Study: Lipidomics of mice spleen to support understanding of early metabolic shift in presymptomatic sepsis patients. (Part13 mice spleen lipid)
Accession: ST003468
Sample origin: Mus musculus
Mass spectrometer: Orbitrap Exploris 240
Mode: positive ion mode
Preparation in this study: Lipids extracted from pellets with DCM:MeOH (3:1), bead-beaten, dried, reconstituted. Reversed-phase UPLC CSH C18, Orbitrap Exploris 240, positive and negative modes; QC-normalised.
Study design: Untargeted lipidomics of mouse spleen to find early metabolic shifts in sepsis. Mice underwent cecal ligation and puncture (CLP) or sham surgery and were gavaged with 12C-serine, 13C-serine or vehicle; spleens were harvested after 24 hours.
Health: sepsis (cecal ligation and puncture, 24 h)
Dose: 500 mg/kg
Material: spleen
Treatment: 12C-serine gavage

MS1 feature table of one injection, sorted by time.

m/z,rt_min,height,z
415.037,4.16,9.4e5,-
301.059,4.16,9.2e5,-
622.237,4.16,8.1e5,-
359.029,4.16,7.8e5,-
441.297,4.16,6.5e5,-
593.158,4.17,3.2e6,-
617.153,4.17,2.2e6,-
600.147,4.17,1.7e6,1
619.152,4.17,1.4e6,-
623.236,4.17,1.1e6,-
579.197,4.17,9.7e5,-
227.450,4.17,5.1e5,-
635.148,4.17,4.6e5,-
503.887,4.18,4.5e6,2
1006.767,4.18,1.4e6,1
878.209,4.18,1.3e6,-
879.210,4.18,1.2e6,1
634.150,4.18,5.6e5,-
822.147,4.19,7.0e6,1
850.178,4.19,1.1e6,1
595.161,4.19,6.7e5,-
651.122,4.21,4.7e5,-
671.243,4.22,1.3e6,-
633.150,4.22,1.1e6,-
649.124,4.22,1.0e6,-
431.309,4.24,8.2e5,1
431.068,4.24,5.8e5,1
852.230,4.25,4.3e6,1
778.210,4.25,9.2e5,1
653.124,4.25,5.7e5,-
723.143,4.26,1.6e6,1
707.169,4.26,1.3e6,1
747.262,4.26,4.5e5,1
730.245,4.27,6.8e6,1
685.187,4.27,3.3e6,1
758.276,4.27,2.6e6,1
505.087,4.27,1.3e6,1
521.117,4.27,5.7e5,-
806.244,4.27,4.5e5,1
812.544,4.29,2.5e6,1
566.212,4.29,6.7e5,1
795.517,4.29,5.9e5,1
431.105,4.30,1.1e6,1
223.064,4.30,1.1e6,-
690.160,4.31,4.4e5,-
598.148,4.33,2.2e6,1
926.250,4.34,9.5e5,1
711.113,4.36,6.3e5,1
653.441,4.36,4.6e5,-
726.531,4.37,3.7e6,1
728.144,4.37,3.5e6,1
818.243,4.37,3.0e6,1
670.468,4.37,2.5e6,1
850.179,4.37,1.4e6,1
698.499,4.37,8.4e5,1
878.210,4.37,8.3e5,1
864.195,4.37,6.6e5,1
838.559,4.37,6.0e5,1
714.250,4.38,3.9e6,1
429.089,4.38,1.8e6,1
313.114,4.38,5.1e5,-
574.438,4.38,4.4e5,-
783.110,4.39,4.8e6,1
804.227,4.39,3.4e6,1
503.887,4.39,1.3e6,2
852.230,4.40,2.7e6,-
762.108,4.40,7.8e5,1
856.228,4.40,5.3e5,1
727.143,4.41,5.1e6,-
808.224,4.41,2.5e6,1
788.196,4.41,2.3e6,1
767.135,4.41,8.8e5,1
776.195,4.41,6.7e5,1
1006.769,4.41,4.9e5,1
667.177,4.42,6.9e6,1
836.253,4.42,3.5e6,1
745.154,4.42,2.4e6,1
822.236,4.42,9.0e5,1
785.147,4.42,7.9e5,1
801.121,4.42,6.5e5,1
496.472,4.42,4.6e5,-
788.544,4.44,2.6e6,1
758.276,4.44,2.6e6,1
771.518,4.44,8.4e5,1
337.274,4.45,5.3e5,-
708.106,4.46,6.0e5,-
355.070,4.47,3.3e6,1
239.095,4.47,2.1e6,-
221.084,4.47,2.0e6,-
535.170,4.47,1.9e6,-
1028.227,4.47,1.4e6,1
537.170,4.47,8.8e5,-
656.190,4.47,5.3e5,-
972.164,4.48,4.4e6,1
580.228,4.48,2.6e6,1
422.399,4.48,2.3e6,1
536.170,4.48,1.1e6,-
926.249,4.48,9.7e5,1
223.059,4.48,4.7e5,-
431.068,4.49,9.3e5,1
573.125,4.49,5.9e5,1
857.615,4.51,7.7e5,1
822.482,4.52,5.2e6,1
829.584,4.52,2.0e6,1
843.599,4.52,7.7e5,1
714.249,4.53,2.1e6,1
823.604,4.54,1.7e6,1
1001.195,4.54,9.1e5,1
1000.194,4.54,7.2e5,-
751.619,4.55,4.1e6,1
412.306,4.55,9.8e5,2
301.059,4.55,6.5e5,-
376.313,4.57,4.0e6,2
299.062,4.57,3.9e6,-
297.082,4.57,3.0e6,1
654.210,4.57,2.0e6,-
613.098,4.57,1.7e6,-
655.211,4.57,1.4e6,1
836.200,4.57,1.4e6,-
837.199,4.57,1.2e6,1
614.109,4.57,1.1e6,-
300.061,4.57,9.0e5,-
357.067,4.57,7.7e5,1
762.217,4.57,7.3e5,1
202.078,4.58,4.5e6,1
614.096,4.58,1.4e6,1
203.086,4.58,1.1e6,-
633.092,4.58,1.0e6,1
373.081,4.58,7.6e5,1
281.052,4.59,8.8e5,-
896.165,4.59,5.1e5,-
626.180,4.60,1.3e6,1
897.166,4.60,5.4e5,-
554.442,4.61,5.2e6,1
658.439,4.61,1.1e6,1
778.210,4.62,1.6e6,1
834.273,4.62,8.2e5,1
898.165,4.62,4.9e5,1
585.349,4.62,4.9e5,1
783.166,4.63,9.8e5,1
743.174,4.64,2.5e6,1
490.232,4.64,2.2e6,1
653.124,4.64,1.1e6,1
820.259,4.64,7.1e5,1
799.141,4.64,6.7e5,1
806.243,4.65,1.8e6,1
554.175,4.65,5.8e5,1
760.202,4.69,6.2e5,-
926.249,4.70,9.0e5,1
759.205,4.70,7.7e5,-
580.228,4.71,1.5e6,-
746.192,4.74,2.9e6,-
315.093,4.75,3.3e6,-
827.244,4.75,3.1e6,1
357.067,4.76,4.8e6,-
281.051,4.76,4.4e6,-
390.113,4.76,4.1e6,-
520.139,4.76,4.0e6,-
415.037,4.76,3.6e6,-
227.452,4.76,3.1e6,-
227.022,4.76,3.1e6,-
391.109,4.76,2.3e6,-
248.059,4.76,2.3e6,-
285.010,4.77,6.2e6,-
297.082,4.77,6.2e6,-
817.259,4.78,5.9e6,-
761.210,4.78,3.2e6,1
308.025,4.78,2.9e6,-
268.978,4.80,5.6e6,-
809.261,4.81,5.7e6,-
791.248,4.81,4.2e6,1
790.248,4.82,4.5e6,-
698.498,4.82,2.1e6,-
712.514,4.83,1.4e6,-
629.196,4.84,2.4e6,-
926.251,4.84,8.9e5,-
614.162,4.85,1.5e6,-
912.197,4.86,2.9e6,1
838.560,4.86,1.5e6,1
778.538,4.86,5.7e5,-
573.126,4.87,1.1e6,1
448.118,4.87,6.3e5,-
751.620,4.88,2.8e6,1
376.314,4.88,1.7e6,2
224.128,4.89,9.1e5,-
704.212,4.91,4.3e6,-
784.110,4.91,2.5e6,-
820.239,4.91,1.6e6,1
794.207,4.91,1.1e6,-
672.242,4.91,7.0e5,-
822.146,4.91,4.4e5,-
788.196,4.94,1.1e6,-
655.103,4.94,5.8e5,1
631.193,4.94,5.6e5,-
783.110,4.95,3.4e6,-
785.108,4.95,2.3e6,1
705.212,4.95,2.2e6,-
864.574,4.95,7.6e5,1
727.142,4.95,6.3e5,-
804.226,4.96,1.7e6,1
728.142,4.96,5.3e5,1
645.476,4.97,1.4e6,2
752.546,4.97,1.4e6,1
696.484,4.97,1.2e6,1
730.245,4.97,8.8e5,1
430.653,4.97,8.0e5,3
898.166,4.97,5.6e5,-
879.249,4.97,4.5e5,-
802.162,4.98,1.7e6,1
360.363,4.99,4.9e5,-
612.163,5.00,3.0e6,-
598.222,5.00,5.4e5,-
777.307,5.00,4.4e5,-
503.108,5.01,5.6e6,1
579.196,5.01,7.4e5,1
624.255,5.02,1.4e6,1
686.182,5.02,1.2e6,1
595.136,5.02,5.1e5,-
878.248,5.05,5.0e5,-
864.232,5.06,1.3e6,1
878.570,5.06,1.2e6,1
656.190,5.06,1.0e6,1
818.243,5.07,1.8e6,1
596.223,5.07,1.4e6,1
897.167,5.07,6.0e5,-
896.166,5.07,5.5e5,-
804.554,5.08,1.8e6,-
940.228,5.08,6.7e5,1
912.197,5.09,2.0e6,1
968.259,5.09,6.3e5,1
1000.195,5.10,6.4e5,1
850.177,5.10,6.0e5,1
857.129,5.10,5.4e5,1
972.164,5.11,3.6e6,1
566.213,5.11,3.6e6,1
822.147,5.11,3.2e6,1
805.557,5.11,8.6e5,-
879.205,5.11,6.8e5,-
880.205,5.11,6.1e5,1
675.543,5.11,4.7e5,1
892.261,5.11,4.4e5,1
1028.227,5.12,1.3e6,1
878.204,5.12,7.5e5,-
429.373,5.13,1.3e6,1
840.575,5.13,1.1e6,1
700.253,5.13,1.0e6,1
852.230,5.14,7.1e5,1
595.137,5.15,2.8e6,1
814.559,5.15,1.6e6,1
672.220,5.15,9.1e5,1
728.284,5.15,5.5e5,1
655.194,5.15,5.0e5,-
517.160,5.17,9.2e5,1
577.217,5.17,5.3e5,1
684.454,5.17,4.7e5,1
366.373,5.17,4.6e5,-
535.170,5.18,5.0e6,1
552.197,5.18,2.5e6,1
910.275,5.18,4.5e5,1
778.538,5.19,9.4e5,1
982.313,5.19,5.7e5,1
672.454,5.20,5.6e5,1
926.249,5.21,4.6e6,1
650.470,5.23,7.4e5,1
577.381,5.23,4.5e5,1
678.507,5.24,7.3e5,1
714.214,5.25,1.3e6,1
707.112,5.25,1.1e6,1
728.229,5.25,5.4e5,1
780.554,5.29,2.8e6,1
738.305,5.29,1.4e6,1
668.177,5.29,6.4e5,-
818.242,5.30,6.1e6,-
819.242,5.30,5.5e6,1
776.197,5.30,1.3e6,-
667.177,5.30,9.2e5,-
745.154,5.31,4.0e6,1
788.196,5.31,2.5e6,1
673.168,5.31,2.1e6,-
674.166,5.31,1.7e6,1
763.545,5.31,1.3e6,1
829.106,5.31,5.6e5,1
701.559,5.32,3.1e6,1
462.147,5.33,2.2e6,1
773.532,5.34,8.8e5,1
772.133,5.34,4.6e5,-
804.553,5.36,3.0e6,1
790.559,5.36,2.3e6,1
808.512,5.39,2.3e6,1
940.229,5.41,4.2e6,1
969.260,5.41,4.1e6,-
726.305,5.41,3.7e6,1
926.249,5.41,2.9e6,1
971.260,5.41,1.9e6,1
684.256,5.41,1.2e6,-
610.184,5.41,9.9e5,1
696.256,5.41,6.9e5,-
555.177,5.41,5.4e5,-
686.255,5.41,5.3e5,-
445.120,5.43,3.6e6,1
577.126,5.43,2.7e6,1
203.086,5.43,1.6e6,-
372.102,5.43,1.6e6,-
805.265,5.43,1.5e6,-
697.255,5.43,1.4e6,-
934.130,5.43,1.3e6,1
285.010,5.43,1.0e6,-
373.099,5.43,8.7e5,-
910.272,5.43,8.1e5,1
429.089,5.43,7.7e5,-
721.254,5.43,6.9e5,-
300.062,5.43,6.2e5,-
373.081,5.43,5.5e5,-
747.261,5.43,5.5e5,-
917.147,5.43,5.4e5,-
712.291,5.44,5.2e6,1
671.167,5.44,4.6e6,-
968.260,5.44,4.1e6,-
672.165,5.44,4.1e6,-
684.454,5.44,2.0e6,1
704.524,5.44,1.7e6,1
954.241,5.44,1.5e6,1
933.127,5.44,1.1e6,-
711.268,5.44,9.2e5,-
611.363,5.44,8.8e5,-
655.220,5.44,8.3e5,1
675.200,5.44,8.1e5,1
919.152,5.44,7.5e5,-
308.026,5.44,6.8e5,-
225.043,5.44,5.7e5,-
918.150,5.44,5.4e5,-
432.280,5.44,5.2e5,-
227.450,5.44,4.8e5,-
970.259,5.45,3.6e6,-
691.172,5.45,2.8e6,1
268.978,5.45,1.2e6,-
685.260,5.45,7.5e5,-
671.360,5.45,7.4e5,-
359.029,5.45,5.8e5,-
221.084,5.45,4.7e5,-
299.062,5.46,2.1e6,-
806.264,5.46,1.1e6,1
820.282,5.46,7.0e5,-
667.177,5.46,6.5e5,-
731.246,5.46,6.4e5,-
1000.268,5.48,1.1e6,1
744.261,5.49,1.6e6,1
730.245,5.49,9.6e5,-
728.522,5.49,5.7e5,-
837.621,5.51,6.7e5,1
880.584,5.51,5.5e5,1
1028.227,5.52,9.2e5,1
876.560,5.53,2.7e6,1
972.164,5.53,2.0e6,1
859.533,5.53,6.8e5,1
1000.195,5.55,5.9e5,1
834.527,5.55,4.7e5,1
599.504,5.55,4.5e5,1
804.226,5.56,6.3e6,1
745.154,5.56,3.9e6,1
754.538,5.56,3.2e6,1
741.195,5.56,1.7e6,1
789.197,5.56,7.3e5,-
767.136,5.57,5.0e6,1
783.110,5.57,4.8e6,1
517.903,5.57,2.5e6,2
727.143,5.57,1.1e6,1
788.197,5.57,8.8e5,-
776.197,5.57,7.3e5,-
1034.798,5.57,6.3e5,1
896.167,5.58,5.3e5,-
898.165,5.58,4.7e5,1
897.167,5.59,5.0e5,-
927.253,5.63,2.0e6,-
929.251,5.63,9.8e5,-
788.269,5.64,4.3e6,1
650.470,5.65,5.4e5,1
673.167,5.66,5.9e5,-
954.244,5.68,4.1e6,1
933.127,5.68,2.6e6,1
877.160,5.68,2.2e6,1
918.149,5.68,1.7e6,-
917.151,5.68,1.7e6,-
919.150,5.68,1.7e6,1
674.165,5.68,4.7e5,-
640.232,5.69,1.6e6,1
938.213,5.69,1.1e6,-
939.212,5.69,1.1e6,-
1000.267,5.70,8.8e5,1
726.531,5.70,7.9e5,1
885.549,5.70,5.5e5,1
902.575,5.71,2.6e6,1
754.563,5.72,2.6e6,1
698.499,5.72,2.1e6,1
740.546,5.73,4.6e5,1
762.507,5.74,9.5e5,1
784.513,5.75,2.6e6,1
812.523,5.75,1.5e6,1
687.105,5.75,1.5e6,1
687.120,5.75,1.1e6,1
